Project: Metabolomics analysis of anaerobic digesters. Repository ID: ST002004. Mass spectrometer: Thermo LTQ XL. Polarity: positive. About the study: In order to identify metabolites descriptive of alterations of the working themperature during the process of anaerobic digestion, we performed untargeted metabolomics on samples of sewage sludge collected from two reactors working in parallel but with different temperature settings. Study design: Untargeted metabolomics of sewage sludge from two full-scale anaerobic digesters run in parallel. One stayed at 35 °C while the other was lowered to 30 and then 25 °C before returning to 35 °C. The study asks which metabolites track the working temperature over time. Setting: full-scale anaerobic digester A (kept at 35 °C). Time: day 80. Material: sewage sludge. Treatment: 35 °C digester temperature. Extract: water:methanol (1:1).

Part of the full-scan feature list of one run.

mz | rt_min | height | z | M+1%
117.113 | 14.00 | 1.3e4 | - | -
122.964 | 14.00 | 1.1e4 | - | -
199.001 | 14.02 | 1.7e4 | - | -
82.026 | 14.02 | 1.5e4 | - | -
256.948 | 14.02 | 1.3e4 | - | -
286.121 | 14.03 | 1.5e4 | - | -
508.331 | 14.03 | 1.1e4 | - | -
262.041 | 14.03 | 9.7e3 | - | -
146.093 | 14.05 | 2.3e4 | - | -
309.099 | 14.05 | 1.7e4 | - | -
139.989 | 14.05 | 1.1e4 | - | -
339.971 | 14.05 | 1.1e4 | - | -
286.107 | 14.06 | 1.2e4 | - | -
66.149 | 14.06 | 1.1e4 | - | -
325.073 | 14.08 | 1.9e4 | - | -
496.956 | 14.08 | 1.4e4 | - | -
449.216 | 14.08 | 1.1e4 | - | -
222.026 | 14.08 | 1.0e4 | - | -
155.154 | 14.08 | 8.8e3 | - | -
200.018 | 14.09 | 3.3e4 | - | -
164.103 | 14.09 | 2.6e4 | - | -
191.022 | 14.09 | 1.1e4 | - | -
420.971 | 14.11 | 1.0e4 | - | -
123.091 | 14.12 | 4.0e5 | - | -
166.113 | 14.12 | 1.8e4 | - | -
200.012 | 14.12 | 9.9e3 | - | -
197.960 | 14.12 | 9.9e3 | - | -
177.007 | 14.12 | 9.5e3 | - | -
398.988 | 14.14 | 8.9e3 | - | -
98.000 | 14.15 | 8.0e3 | - | -
167.110 | 14.17 | 8.8e3 | - | -
164.079 | 14.18 | 1.3e4 | - | -
153.089 | 14.18 | 8.5e3 | - | -
98.975 | 14.20 | 2.8e4 | - | -
112.896 | 14.20 | 1.6e4 | - | -
139.990 | 14.20 | 1.4e4 | - | -
197.955 | 14.20 | 1.4e4 | - | -
143.994 | 14.20 | 1.2e4 | - | -
259.060 | 14.20 | 1.0e4 | - | -
326.068 | 14.21 | 1.4e4 | - | -
420.280 | 14.21 | 9.7e3 | - | -
455.347 | 14.21 | 9.6e3 | - | -
193.143 | 14.23 | 1.0e4 | - | -
256.947 | 14.24 | 1.3e4 | - | -
158.985 | 14.26 | 2.3e4 | - | -
268.103 | 14.26 | 1.8e4 | - | -
200.014 | 14.26 | 1.5e4 | - | -
325.069 | 14.26 | 9.4e3 | - | -
464.306 | 14.27 | 9.9e3 | - | -
158.000 | 14.27 | 9.8e3 | - | -
301.008 | 14.29 | 7.4e4 | - | -
104.107 | 14.29 | 2.0e4 | - | -
180.974 | 14.29 | 1.5e4 | - | -
277.478 | 14.29 | 1.2e4 | - | -
206.027 | 14.29 | 1.2e4 | - | -
480.279 | 14.29 | 8.6e3 | - | -
286.121 | 14.29 | 8.6e3 | - | -
282.013 | 14.30 | 9.0e4 | - | -
142.034 | 14.30 | 4.9e4 | - | -
338.963 | 14.30 | 2.0e4 | - | -
203.040 | 14.30 | 1.6e4 | - | -
342.034 | 14.30 | 1.4e4 | - | -
223.010 | 14.30 | 1.0e4 | - | -
123.091 | 14.31 | 3.5e5 | - | -
183.061 | 14.31 | 2.3e5 | 1 | 11
165.050 | 14.31 | 2.2e5 | 1 | 5
202.056 | 14.31 | 8.9e4 | - | -
287.116 | 14.31 | 7.6e4 | - | -
104.992 | 14.31 | 3.6e4 | - | -
153.090 | 14.31 | 1.2e4 | - | -
117.113 | 14.31 | 1.1e4 | - | -
201.072 | 14.33 | 4.7e4 | - | -
98.975 | 14.33 | 3.5e4 | - | -
81.988 | 14.33 | 3.3e4 | - | -
300.024 | 14.33 | 2.2e4 | - | -
225.072 | 14.33 | 1.9e4 | - | -
114.091 | 14.33 | 1.8e4 | - | -
225.021 | 14.33 | 1.5e4 | - | -
266.036 | 14.33 | 1.4e4 | - | -
60.057 | 14.33 | 1.3e4 | - | -
146.099 | 14.33 | 1.3e4 | - | -
197.960 | 14.33 | 1.3e4 | - | -
194.561 | 14.33 | 1.1e4 | - | -
203.069 | 14.33 | 9.5e3 | - | -
59.047 | 14.33 | 9.4e3 | - | -
159.015 | 14.33 | 8.5e3 | - | -
200.105 | 14.33 | 8.3e3 | - | -
165.109 | 14.34 | 2.6e5 | 1 | 6
185.046 | 14.34 | 4.5e4 | - | -
164.118 | 14.34 | 1.7e4 | - | -
185.059 | 14.36 | 2.8e4 | - | -
240.986 | 14.36 | 2.0e4 | - | -
166.051 | 14.36 | 2.0e4 | - | -
303.005 | 14.36 | 1.2e4 | - | -
322.990 | 14.37 | 2.6e4 | - | -
124.024 | 14.37 | 1.9e4 | - | -
175.118 | 14.37 | 1.5e4 | - | -
406.203 | 14.37 | 8.6e3 | - | -
146.094 | 14.39 | 3.1e4 | - | -
77.071 | 14.39 | 2.2e4 | - | -
305.157 | 14.39 | 8.5e3 | - | -
287.117 | 14.40 | 8.5e4 | - | -
200.018 | 14.40 | 4.1e4 | - | -
64.016 | 14.40 | 1.5e4 | - | -
567.328 | 14.42 | 1.8e4 | - | -
82.026 | 14.42 | 1.5e4 | - | -
326.068 | 14.45 | 8.5e3 | - | -
203.056 | 14.46 | 8.3e3 | - | -
398.975 | 14.48 | 2.0e4 | - | -
77.071 | 14.48 | 1.9e4 | - | -
88.075 | 14.49 | 1.0e5 | - | -
240.987 | 14.49 | 1.9e4 | - | -
102.034 | 14.49 | 1.7e4 | - | -
200.012 | 14.49 | 1.7e4 | - | -
131.162 | 14.49 | 8.4e3 | - | -
283.014 | 14.51 | 1.2e4 | - | -
105.042 | 14.52 | 1.9e4 | - | -
496.956 | 14.52 | 1.6e4 | - | -
261.131 | 14.52 | 1.1e4 | - | -
124.087 | 14.52 | 9.2e3 | - | -
146.980 | 14.52 | 8.4e3 | - | -
98.975 | 14.54 | 5.0e4 | - | -
262.981 | 14.54 | 3.5e4 | - | -
325.072 | 14.54 | 1.0e4 | - | -
302.305 | 14.54 | 8.5e3 | - | -
165.109 | 14.55 | 2.7e5 | - | -
180.978 | 14.55 | 2.4e5 | - | -
146.093 | 14.55 | 2.6e4 | - | -
114.091 | 14.55 | 2.2e4 | - | -
199.982 | 14.55 | 1.6e4 | - | -
200.063 | 14.55 | 1.6e4 | - | -
200.027 | 14.57 | 6.4e4 | - | -
200.018 | 14.57 | 6.0e4 | - | -
90.525 | 14.57 | 2.8e4 | - | -
200.042 | 14.57 | 2.0e4 | - | -
158.987 | 14.57 | 1.7e4 | - | -
185.021 | 14.57 | 1.7e4 | - | -
158.012 | 14.58 | 3.7e5 | - | -
164.106 | 14.58 | 8.2e4 | - | -
200.018 | 14.58 | 6.4e4 | - | -
181.031 | 14.58 | 2.3e4 | - | -
172.907 | 14.58 | 1.2e4 | - | -
198.950 | 14.60 | 2.5e4 | - | -
196.954 | 14.60 | 1.5e4 | - | -
330.897 | 14.60 | 9.5e3 | - | -
365.478 | 14.60 | 9.0e3 | - | -
316.001 | 14.61 | 6.5e4 | - | -
158.984 | 14.61 | 2.8e4 | - | -
241.529 | 14.61 | 1.9e4 | - | -
166.106 | 14.63 | 1.8e5 | - | -
414.953 | 14.63 | 8.3e4 | 1 | 13
356.472 | 14.63 | 2.8e4 | - | -
241.528 | 14.63 | 2.7e4 | - | -
143.994 | 14.63 | 1.6e4 | - | -
546.399 | 14.63 | 1.2e4 | - | -
81.520 | 14.64 | 2.6e4 | - | -
98.974 | 14.64 | 2.2e4 | - | -
191.022 | 14.64 | 1.8e4 | - | -
256.947 | 14.64 | 1.6e4 | - | -
192.052 | 14.64 | 1.3e4 | - | -
288.117 | 14.64 | 1.3e4 | - | -
181.981 | 14.64 | 9.8e3 | - | -
375.250 | 14.64 | 9.8e3 | - | -
139.996 | 14.64 | 7.7e3 | - | -
260.044 | 14.65 | 2.0e5 | 1 | 10
354.941 | 14.65 | 1.1e5 | - | -
435.250 | 14.65 | 3.2e4 | - | -
237.979 | 14.65 | 3.1e4 | - | -
268.097 | 14.65 | 2.6e4 | - | -
301.984 | 14.65 | 1.9e4 | - | -
164.080 | 14.65 | 1.8e4 | - | -
223.010 | 14.65 | 1.5e4 | - | -
318.990 | 14.65 | 1.3e4 | - | -
162.989 | 14.65 | 1.3e4 | - | -
320.523 | 14.65 | 1.2e4 | - | -
140.004 | 14.65 | 1.2e4 | - | -
356.939 | 14.65 | 1.2e4 | - | -
232.929 | 14.65 | 1.0e4 | - | -
194.560 | 14.65 | 9.9e3 | - | -
98.964 | 14.65 | 9.9e3 | - | -
398.989 | 14.65 | 9.1e3 | - | -
98.975 | 14.67 | 4.8e4 | - | -
202.019 | 14.67 | 2.9e4 | - | -
146.093 | 14.67 | 2.5e4 | - | -
325.073 | 14.67 | 1.3e4 | - | -
398.976 | 14.67 | 1.2e4 | - | -
193.143 | 14.67 | 9.6e3 | - | -
164.126 | 14.67 | 9.2e3 | - | -
277.478 | 14.68 | 2.9e4 | - | -
157.997 | 14.68 | 9.0e3 | - | -
377.007 | 14.70 | 6.1e4 | - | -
307.488 | 14.70 | 3.3e4 | - | -
104.992 | 14.70 | 3.1e4 | - | -
60.057 | 14.70 | 1.6e4 | - | -
512.930 | 14.70 | 1.4e4 | - | -
358.935 | 14.70 | 1.1e4 | - | -
339.971 | 14.70 | 9.2e3 | - | -
203.032 | 14.70 | 8.4e3 | - | -
420.280 | 14.70 | 7.8e3 | - | -
201.026 | 14.71 | 2.9e5 | - | -
